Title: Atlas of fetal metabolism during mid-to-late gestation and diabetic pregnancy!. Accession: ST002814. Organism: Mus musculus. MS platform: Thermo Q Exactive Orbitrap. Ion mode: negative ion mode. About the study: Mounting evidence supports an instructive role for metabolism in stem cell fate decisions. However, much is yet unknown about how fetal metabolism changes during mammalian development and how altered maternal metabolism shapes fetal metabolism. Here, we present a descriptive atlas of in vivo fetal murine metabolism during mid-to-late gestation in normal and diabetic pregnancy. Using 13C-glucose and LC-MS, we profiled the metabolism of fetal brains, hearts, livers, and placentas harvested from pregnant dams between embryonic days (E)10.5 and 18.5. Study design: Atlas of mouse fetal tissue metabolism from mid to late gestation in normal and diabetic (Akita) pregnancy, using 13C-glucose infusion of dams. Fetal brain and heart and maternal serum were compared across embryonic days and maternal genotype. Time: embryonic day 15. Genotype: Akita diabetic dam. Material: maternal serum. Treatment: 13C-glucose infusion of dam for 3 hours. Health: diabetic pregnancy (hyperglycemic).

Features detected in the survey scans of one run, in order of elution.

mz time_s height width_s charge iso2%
134.893 416 1.5e5 24 - -
185.011 416 1.4e5 15 - -
225.053 416 1.4e5 36 - -
353.052 416 1.2e5 15 - -
110.897 416 1.1e5 21 - -
98.955 416 1.1e5 18 - -
468.148 416 1.0e5 30 - -
306.011 416 1.0e5 24 - -
223.137 416 8.4e4 27 - -
261.025 416 5.9e4 18 - -
189.075 416 5.6e4 25 - -
94.923 419 5.8e5 30 - -
215.045 419 4.0e5 41 - -
216.992 419 3.3e5 18 - -
197.806 419 2.3e5 12 - -
196.063 419 2.3e5 24 - -
199.036 419 2.2e5 24 - -
195.809 419 1.8e5 27 - -
152.882 419 1.8e5 24 - -
96.994 419 1.8e5 18 - -
363.078 419 1.7e5 12 - -
274.976 419 1.6e5 12 - -
102.026 419 1.5e5 12 - -
72.007 419 1.4e5 21 - -
108.900 419 1.3e5 24 - -
159.065 419 1.3e5 18 - -
373.075 419 1.2e5 21 - -
186.087 419 1.2e5 18 - -
118.015 419 1.2e5 12 - -
198.090 419 8.6e4 12 - -
176.055 419 6.8e4 21 - -
217.956 419 6.1e4 18 - -
391.107 422 4.9e5 12 - -
381.133 422 4.1e5 15 - -
378.122 422 3.8e5 12 - -
403.052 422 3.5e5 15 - -
91.029 422 2.6e5 15 - -
115.002 422 2.5e5 39 - -
388.122 422 2.4e5 15 - -
190.037 422 2.0e5 15 - -
369.082 422 1.8e5 12 - -
312.104 422 1.7e5 15 - -
203.074 422 1.7e5 15 - -
215.005 422 1.6e5 30 - -
392.128 422 1.4e5 12 - -
182.934 422 9.7e4 40 - -
102.018 422 8.8e4 36 - -
157.049 422 6.4e4 306 - -
353.087 425 5.8e5 15 - -
212.019 425 3.4e5 15 - -
215.073 425 2.8e5 32 - -
223.055 425 2.4e5 41 - -
221.017 425 2.3e5 41 - -
195.068 425 2.1e5 12 - -
195.086 425 1.9e5 12 - -
195.031 425 1.8e5 18 - -
155.057 425 1.7e5 15 - -
215.059 425 1.7e5 30 - -
103.997 425 1.6e5 82 - -
316.113 425 1.6e5 21 - -
403.080 425 1.4e5 24 - -
89.013 425 1.3e5 27 - -
292.071 425 1.2e5 12 - -
425.062 425 1.1e5 12 - -
89.030 425 8.3e4 18 - -
409.100 425 8.0e4 12 - -
215.076 428 3.1e5 24 - -
215.055 428 3.1e5 33 - -
103.029 428 3.0e5 15 - -
318.040 428 2.6e5 15 - -
215.048 428 2.6e5 36 - -
293.009 428 2.4e5 24 - -
217.073 428 2.1e5 27 - -
195.119 428 1.8e5 15 - -
277.032 428 1.8e5 42 - -
195.013 428 1.6e5 15 - -
170.055 428 1.6e5 18 - -
352.091 428 1.4e5 15 - -
318.094 428 1.2e5 33 - -
280.063 428 1.2e5 12 - -
345.102 428 1.1e5 15 - -
347.073 428 1.1e5 24 - -
343.089 428 8.6e4 15 - -
223.085 428 8.3e4 24 - -
223.013 428 8.0e4 33 - -
217.063 431 4.1e5 42 - -
181.964 431 4.1e5 15 - -
288.084 431 3.0e5 18 - -
340.144 431 2.7e5 15 - -
166.037 431 2.2e5 12 - -
462.126 431 2.0e5 21 - -
281.026 431 1.7e5 18 - -
337.099 431 1.7e5 12 - -
216.986 431 1.6e5 30 - -
470.112 431 1.3e5 12 - -
154.010 431 1.1e5 15 - -
285.074 431 1.0e5 12 - -
182.990 431 1.0e5 24 - -
395.094 431 9.0e4 30 - -
229.082 431 6.9e4 21 - -
310.113 434 5.4e5 12 - -
372.128 434 4.1e5 39 - -
277.057 434 3.9e5 15 - -
215.017 434 3.9e5 38 - -
217.065 434 3.4e5 27 - -
217.020 434 3.4e5 27 - -
282.051 434 3.1e5 18 - -
215.052 434 2.9e5 38 - -
549.173 434 2.2e5 32 - -
217.111 434 2.2e5 29 - -
283.112 434 2.1e5 12 - -
279.075 434 2.0e5 20 - -
141.015 434 1.8e5 33 - -
217.004 434 1.4e5 41 - -
341.148 434 1.3e5 15 - -
304.132 434 1.2e5 35 - -
337.134 434 1.1e5 12 - -
217.057 434 1.0e5 36 - -
101.034 434 9.3e4 26 - -
88.048 434 9.1e4 12 - -
112.991 434 8.0e4 20 - -
221.074 434 7.6e4 24 - -
71.019 434 6.9e4 23 - -
239.076 434 6.8e4 36 - -
116.033 437 5.9e5 30 - -
364.134 437 5.6e5 26 - -
136.050 437 5.0e5 30 - -
89.042 437 4.6e5 20 - -
386.144 437 4.0e5 15 - -
121.040 437 3.5e5 29 - -
553.186 437 3.2e5 36 1 -
268.102 437 3.1e5 15 - -
368.147 437 2.9e5 26 1 29
90.017 437 2.7e5 33 - -
407.078 437 2.6e5 18 - -
100.029 437 2.5e5 30 - -
179.081 437 2.3e5 24 - -
255.075 437 2.2e5 17 - -
179.117 437 2.2e5 23 - -
550.175 437 1.8e5 36 1 -
546.169 437 1.5e5 29 - -
225.060 437 1.5e5 30 - -
390.142 437 1.3e5 36 - -
97.028 437 1.2e5 29 - -
134.043 437 1.1e5 20 - -
233.042 437 9.7e4 33 - -
101.049 437 9.6e4 20 - -
153.015 437 7.6e4 26 - -
381.099 437 7.0e4 23 - -
199.169 437 6.5e4 47 - -
164.054 440 4.9e5 29 1 26
124.018 440 4.9e5 12 - -
89.042 440 4.3e5 12 - -
124.000 440 4.3e5 17 - -
104.033 440 4.2e5 30 - -
123.996 440 4.1e5 12 - -
511.158 440 3.6e5 17 - -
294.027 440 3.0e5 23 - -
125.016 440 2.5e5 21 - -
124.013 440 2.4e5 21 - -
438.147 440 2.4e5 15 - -
179.046 440 2.0e5 30 - -
89.033 440 2.0e5 20 - -
636.172 440 1.6e5 12 - -
72.991 440 1.6e5 47 - -
99.007 440 1.6e5 36 - -
187.071 440 1.6e5 23 - -
435.137 440 1.3e5 15 - -
113.054 440 1.0e5 30 - -
407.199 440 9.6e4 12 - -
232.081 440 9.5e4 12 - -
119.068 440 7.6e4 18 - -
152.054 440 7.4e4 23 - -
131.058 440 7.3e4 21 - -
71.028 440 6.2e4 18 - -
135.046 440 6.1e4 20 - -
222.060 443 5.7e5 30 1 -
371.158 443 4.2e5 26 - -
125.023 443 4.1e5 33 1 -
228.080 443 3.7e5 23 - -
83.012 443 3.6e5 33 - -
505.103 443 3.3e5 18 - -
379.143 443 2.6e5 33 - -
112.050 443 2.4e5 32 - -
548.169 443 2.4e5 32 - -
73.028 443 2.2e5 41 - -
499.049 443 2.0e5 15 - -
630.118 443 1.7e5 15 - -
86.031 443 1.7e5 33 - -
312.085 443 1.5e5 15 - -
117.018 443 1.3e5 65 - -
182.936 443 1.3e5 53 - -
269.086 443 1.2e5 26 - -
300.100 443 1.1e5 29 - -
527.085 443 1.1e5 18 - -
119.019 443 1.0e5 23 - -
417.186 443 9.0e4 29 - -
204.032 443 7.6e4 12 - -
126.017 443 5.4e4 12 - -
214.946 446 4.7e5 18 - -
